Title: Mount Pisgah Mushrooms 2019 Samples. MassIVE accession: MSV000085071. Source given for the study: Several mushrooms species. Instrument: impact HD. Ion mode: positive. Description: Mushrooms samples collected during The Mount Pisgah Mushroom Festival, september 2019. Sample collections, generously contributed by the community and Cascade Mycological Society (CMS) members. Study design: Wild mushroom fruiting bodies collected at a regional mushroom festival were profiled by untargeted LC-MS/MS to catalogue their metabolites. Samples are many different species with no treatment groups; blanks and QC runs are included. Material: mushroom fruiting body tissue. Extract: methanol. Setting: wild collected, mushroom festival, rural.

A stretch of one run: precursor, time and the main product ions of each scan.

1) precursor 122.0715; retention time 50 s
strong (>30%): 77.008 79.024 103.027 105.018 105.043
medium (5-30%): 78.009 95.022 104.031 106.047
weak (<5%): 80.028 96.023 106.022

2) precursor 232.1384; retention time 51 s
strong (>30%): 84.999
medium (5-30%): 86.068 116.045 117.049 127.012 144.078 173.061 230.075 232.136
weak (<5%): 71.037 84.018 84.055 95.058 98.951 105.041 110.043 134.040 158.061 162.033 187.034 189.002 203.009

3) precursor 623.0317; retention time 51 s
strong (>30%): 477.986 540.004 623.031
medium (5-30%): 331.946 351.949 393.964 413.969 415.965 455.983 475.990 541.007 558.015
weak (<5%): 289.932 395.961 457.982 559.017

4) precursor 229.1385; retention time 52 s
strong (>30%): 86.068 116.045
medium (5-30%): 70.034
weak (<5%): 69.039 84.050 84.999 87.070 95.029 117.048 127.011 164.965 185.053 229.140

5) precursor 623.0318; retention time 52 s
strong (>30%): 477.986 540.004 623.032
medium (5-30%): 331.943 351.952 393.965 413.972 415.967 455.983 475.990 541.007 558.015
weak (<5%): 289.931

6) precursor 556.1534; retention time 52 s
strong (>30%): 136.037
medium (5-30%): 84.052 110.046 116.045 129.081 137.042 152.044 185.075 201.104 213.072 217.066 230.124 235.078 238.070 240.119 245.096 307.151 308.157 332.138 337.164 355.183 356.183

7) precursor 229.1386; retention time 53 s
strong (>30%): 70.034 86.068 116.045
medium (5-30%): 69.039 185.051
weak (<5%): 87.070 117.048

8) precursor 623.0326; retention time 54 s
strong (>30%): 477.985 540.004 623.032
medium (5-30%): 289.931 331.945 393.963 413.971 415.965 455.982 475.990 541.007 558.016
weak (<5%): 291.928 351.951 353.949 457.980 559.017

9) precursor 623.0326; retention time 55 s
strong (>30%): 540.004 623.032
medium (5-30%): 331.943 351.950 393.963 413.971 415.966 455.983 457.979 475.990 477.986 541.005 558.015
weak (<5%): 269.923 289.929 291.929 329.948 478.985

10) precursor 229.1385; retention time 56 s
strong (>30%): 70.034 86.067 116.045
medium (5-30%): 69.038 185.051
weak (<5%): 72.050 87.070 117.047

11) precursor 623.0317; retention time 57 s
strong (>30%): 540.004 623.032
medium (5-30%): 289.931 331.945 351.951 393.964 413.969 415.966 455.983 457.979 475.992 477.985 478.985 541.005 558.013
weak (<5%): 353.945

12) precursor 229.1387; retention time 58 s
strong (>30%): 70.034 86.067 116.045
medium (5-30%): 69.039
weak (<5%): 71.038 72.050 84.015 87.071 117.048

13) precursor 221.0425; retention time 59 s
strong (>30%): 108.042 123.067 185.063 186.070
medium (5-30%): 107.033 159.058 169.042 170.051 187.075 221.042
weak (<5%): 81.019 82.023 103.028 105.044 109.045 120.057 132.055 158.047 168.037 175.042 176.052 204.050

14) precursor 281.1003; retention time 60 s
strong (>30%): 120.055
medium (5-30%): 88.010 91.026 103.026 121.059 130.042 131.025 166.066 172.056 175.066 182.040 200.052
weak (<5%): 105.043 129.046 144.058 147.067 149.000 149.038 157.044 221.073 262.074 263.075

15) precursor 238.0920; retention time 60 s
strong (>30%): 105.042 120.055 132.056 192.084
medium (5-30%): 84.052 91.025 98.947 103.027 106.048 115.031 117.032 118.037 119.046 121.060 130.040 131.048 148.054 148.989 150.069 166.064 178.052 220.091

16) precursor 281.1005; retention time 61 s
strong (>30%): 120.056
medium (5-30%): 88.011 91.026 103.027 121.058 130.040 131.024 166.065 172.056 175.066 182.042 200.053
weak (<5%): 69.997 107.022 129.046 144.059 147.069 149.000 149.038 157.044 190.068 235.092

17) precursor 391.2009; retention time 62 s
strong (>30%): 230.123
medium (5-30%): 116.046 164.086 194.097 212.111 229.137 231.126 307.152 308.153 355.178 356.183 373.186
weak (<5%): 70.032 86.067 130.025 194.065 213.115 242.088 248.131 309.169 337.159 391.202

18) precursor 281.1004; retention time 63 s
strong (>30%): 120.056
medium (5-30%): 88.011 91.026 103.028 121.059 130.040 131.025 149.000 166.065 172.057 175.067 182.041 200.054
weak (<5%): 95.058 144.059 149.037 157.045 176.071 201.056 209.018 221.073 235.090

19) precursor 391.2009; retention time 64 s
strong (>30%): 230.123
medium (5-30%): 84.014 86.067 102.029 112.061 116.045 129.077 132.077 159.054 164.088 187.054 212.112 229.139 231.126 242.090 243.115 248.132 307.153 355.180 356.185 373.191
weak (<5%): 198.097

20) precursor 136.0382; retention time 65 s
strong (>30%): 119.010 136.037
medium (5-30%): 64.983 66.998 91.025 91.996 94.012 109.024 120.012

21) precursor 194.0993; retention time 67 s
strong (>30%): 105.043
medium (5-30%): 70.033 79.022 91.025 98.034 103.027 105.019 116.968 134.072 175.103
weak (<5%): 107.023 125.992

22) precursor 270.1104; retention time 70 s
strong (>30%): 105.043 136.038
medium (5-30%): 79.024 103.028 106.047 270.111
weak (<5%): 86.069 105.017 107.052 121.078 130.975 132.058 166.041 167.048 182.980

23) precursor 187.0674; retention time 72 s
strong (>30%): 170.039 172.042 187.068
medium (5-30%): 115.029 142.043 146.038 160.054 171.040
weak (<5%): 98.954 103.027 105.042 127.014 130.040 133.039 145.030 168.074 169.057 173.045 185.060

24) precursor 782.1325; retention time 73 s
strong (>30%): 144.058
medium (5-30%): 145.061 161.086 622.028
weak (<5%): 162.090 623.029

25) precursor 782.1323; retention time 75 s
strong (>30%): 144.058
medium (5-30%): 145.061 161.086 622.029
weak (<5%): 162.089 623.031

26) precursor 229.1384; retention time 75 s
strong (>30%): 70.033 86.067 116.045
medium (5-30%): 72.050 105.043
weak (<5%): 69.039 82.036 93.043 94.959 117.050 118.993 121.040 127.010 130.978 145.075 154.979 188.052

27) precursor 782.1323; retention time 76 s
strong (>30%): 144.058
medium (5-30%): 145.061 161.086 622.029
weak (<5%): 162.089 623.033

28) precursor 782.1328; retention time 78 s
strong (>30%): 144.058
medium (5-30%): 145.061 161.086 622.028
weak (<5%): 162.089 623.033

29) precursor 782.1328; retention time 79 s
strong (>30%): 144.058
medium (5-30%): 145.061 161.086 622.029
weak (<5%): 162.089 623.035

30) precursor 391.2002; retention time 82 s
strong (>30%): 144.057 230.123
medium (5-30%): 86.067 116.047 145.062 149.000 164.084 170.099 190.998 194.096 212.111 216.109 229.135 231.126 242.091 248.131 307.154 337.171 355.179 373.179
weak (<5%): 96.016 156.047

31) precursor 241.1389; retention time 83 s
strong (>30%): 127.062 144.058 241.140
medium (5-30%): 83.031 95.034 105.043 128.068 153.082 169.065 184.091 197.111 199.065
weak (<5%): 115.029 120.053 127.011 151.100 154.049 164.960 179.100 189.080

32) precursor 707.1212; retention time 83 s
strong (>30%): 86.067 622.028
medium (5-30%): 84.051 88.083 205.046 602.027 623.024 644.019
weak (<5%): 144.060 225.068 227.141

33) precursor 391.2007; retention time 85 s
strong (>30%): 230.123 307.155
medium (5-30%): 84.051 86.069 87.004 116.044 144.057 150.069 164.086 189.070 195.100 196.113 212.108 213.112 229.136 231.126 242.085 248.135 308.153 309.169 355.174 373.188

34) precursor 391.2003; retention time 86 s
strong (>30%): 230.123 307.153
medium (5-30%): 84.051 86.065 116.045 129.078 144.061 164.086 194.099 212.111 229.143 308.158 309.165 355.174 356.175 373.186
weak (<5%): 128.081 132.076 168.081 194.065 213.114 231.120

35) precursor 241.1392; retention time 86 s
strong (>30%): 127.062 199.067 241.139
medium (5-30%): 83.032 97.037 144.058 151.017 171.034 179.093 180.154 187.056 197.110 224.142
weak (<5%): 143.057 145.068 146.074 154.983 166.049 168.058 172.997 195.134 215.089

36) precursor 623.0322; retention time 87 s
strong (>30%): 477.984 540.003 558.014 623.031
medium (5-30%): 289.931 331.942 351.951 393.962 413.971 415.966 455.982 457.979 475.990 541.006
weak (<5%): 125.966 290.914 373.957 395.962 478.985 559.016

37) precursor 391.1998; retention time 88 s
strong (>30%): 230.122 355.178
medium (5-30%): 86.067 116.044 129.075 144.056 147.053 156.041 164.089 165.090 194.098 212.112 231.130 247.071 248.133 307.152 308.154
weak (<5%): 189.108 198.094 251.071 274.134 373.192

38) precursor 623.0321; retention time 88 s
strong (>30%): 477.985 540.004 623.032
medium (5-30%): 289.930 331.942 351.952 393.963 413.970 415.966 455.982 457.978 475.990 541.006 558.016
weak (<5%): 290.914 291.928 353.945 395.958 478.985

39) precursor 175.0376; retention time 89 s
strong (>30%): 130.041 131.047 157.056 158.062
medium (5-30%): 84.931 91.026 105.041 117.042 130.977 132.056 140.026 143.047 144.057 145.051 146.071 159.065 173.087
weak (<5%): 155.034

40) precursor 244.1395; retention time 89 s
strong (>30%): 84.999 144.058 199.069
medium (5-30%): 83.019 86.067 172.994 182.062 184.047 185.064 200.073 228.064
weak (<5%): 156.048 157.983 173.047 175.031 181.062 198.058 225.077

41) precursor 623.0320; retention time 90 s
strong (>30%): 540.003 623.031
medium (5-30%): 289.928 331.943 351.951 393.963 413.970 415.966 455.981 457.978 475.990 477.985 541.006 558.015
weak (<5%): 353.947 395.959 478.982

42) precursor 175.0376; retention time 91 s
strong (>30%): 130.041 131.047 144.058 157.054 158.062
medium (5-30%): 91.030 103.028 106.036 117.030 129.047 133.051 145.060 146.072 156.064 159.064 173.090
weak (<5%): 141.034

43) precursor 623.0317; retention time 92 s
strong (>30%): 477.984 540.004 623.031
medium (5-30%): 289.931 331.943 351.951 393.962 413.971 415.964 455.983 457.978 475.989 541.009 558.013
weak (<5%): 125.967 290.914 333.941 353.945 478.984

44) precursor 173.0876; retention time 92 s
strong (>30%): 130.040 144.057 157.055 158.061
medium (5-30%): 84.931 104.035 117.043 128.034 131.048 143.051 146.073 159.066 173.086
weak (<5%): 86.066 98.973 142.042 147.077

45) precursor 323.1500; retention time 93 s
strong (>30%): 144.057
medium (5-30%): 145.060 156.059 174.056 185.089 276.109
weak (<5%): 81.042 84.999 86.067 102.030 110.045 129.077 164.052 166.067 168.102 170.040 170.077 186.072 217.079 258.086 288.102 305.141

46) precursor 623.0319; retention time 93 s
strong (>30%): 477.986 540.004 623.031
medium (5-30%): 289.930 331.942 351.952 393.963 413.969 415.965 455.982 457.979 475.989 541.005 558.015
weak (<5%): 291.928 373.957 478.985

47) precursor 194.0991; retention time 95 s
strong (>30%): 105.043
medium (5-30%): 77.007 79.025 103.027 106.046 135.020
weak (<5%): 95.021 98.035 105.019 107.023 120.056 128.961 136.080

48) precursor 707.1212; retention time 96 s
strong (>30%): 86.068 622.030
medium (5-30%): 84.051 87.069 147.070 375.145 441.153 602.021 623.038 624.031 644.015 645.018 657.968

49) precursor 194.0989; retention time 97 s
strong (>30%): 105.043
medium (5-30%): 77.008 79.024 103.027 106.046 107.023
weak (<5%): 70.035 82.034 84.929 91.024 110.951 135.019 147.077 194.100

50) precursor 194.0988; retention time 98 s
strong (>30%): 105.043
medium (5-30%): 77.008 79.024 98.033 103.027
weak (<5%): 91.025 95.019 107.020 120.061 134.073 135.020 135.073 194.097

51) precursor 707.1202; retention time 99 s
strong (>30%): 86.067 622.026
medium (5-30%): 88.083 116.048 175.036 229.080 602.020 623.040 644.009 645.014 688.339

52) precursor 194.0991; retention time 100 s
strong (>30%): 105.043
medium (5-30%): 79.025 103.027 106.049 107.023 135.020
weak (<5%): 77.008 91.023 107.058 122.043

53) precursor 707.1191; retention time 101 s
strong (>30%): 86.068 622.028
medium (5-30%): 87.071 88.083 205.049 623.032 644.010 687.324 704.296

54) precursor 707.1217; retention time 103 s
strong (>30%): 86.067 622.028
medium (5-30%): 87.072 88.085 602.017 623.038 644.012 687.323

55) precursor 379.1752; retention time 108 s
strong (>30%): 70.034 112.060 136.038
medium (5-30%): 71.038 84.051 86.067 110.044 113.064 137.039 188.070 189.077 245.069 268.090 290.143
weak (<5%): 167.065

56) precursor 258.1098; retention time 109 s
strong (>30%): 169.055
medium (5-30%): 84.053 86.066 105.042 124.014 130.977 132.056 142.041 168.063 170.076 171.044 195.076 196.082 256.105
weak (<5%): 130.061 143.036 184.054 213.124 215.030 223.074

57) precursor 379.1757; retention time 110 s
strong (>30%): 70.034 112.060
medium (5-30%): 84.052 86.067 136.039 188.049 188.077 230.103 268.086 275.070 335.184 337.195

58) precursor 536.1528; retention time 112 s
strong (>30%): 311.058 357.065
medium (5-30%): 105.030 136.053 166.041 182.043 187.089 210.042 230.069 236.017 240.053 254.035 272.047 285.071 304.072 312.062 337.160 339.060 340.059 358.071 429.086 461.115

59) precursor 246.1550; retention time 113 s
strong (>30%): 84.999
medium (5-30%): 84.050 86.066 144.080 185.053 187.076 246.157
weak (<5%): 70.033 86.005 110.045 118.040 120.056 136.968 171.073 203.061 204.064

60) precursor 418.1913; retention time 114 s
strong (>30%): 137.000 194.063 418.190
medium (5-30%): 129.077 138.002 195.067 208.080 265.139 282.166
weak (<5%): 88.009 110.044 147.094 156.053 171.093 186.106 187.088 225.111 229.991 245.106 283.171 309.150 357.144

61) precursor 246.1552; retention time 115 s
strong (>30%): 84.999
medium (5-30%): 84.051 86.068 144.079 187.075 203.063 246.157
weak (<5%): 86.002 87.071 130.043 157.058 185.053

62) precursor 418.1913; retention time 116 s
strong (>30%): 137.000 194.063
medium (5-30%): 193.077 195.064 208.079 265.145 282.169 418.189
weak (<5%): 72.049 86.067 87.069 110.045 116.043 129.116 138.004 167.065 173.110 210.065 211.092 215.076 266.145 283.990

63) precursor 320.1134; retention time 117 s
strong (>30%): 146.037 188.052
medium (5-30%): 118.040 129.078 130.041 132.057 143.020 144.058 147.037 158.062 159.068 169.055 170.038 205.079
weak (<5%): 97.013 131.043 160.054 171.077 182.038 189.056 215.068 225.051
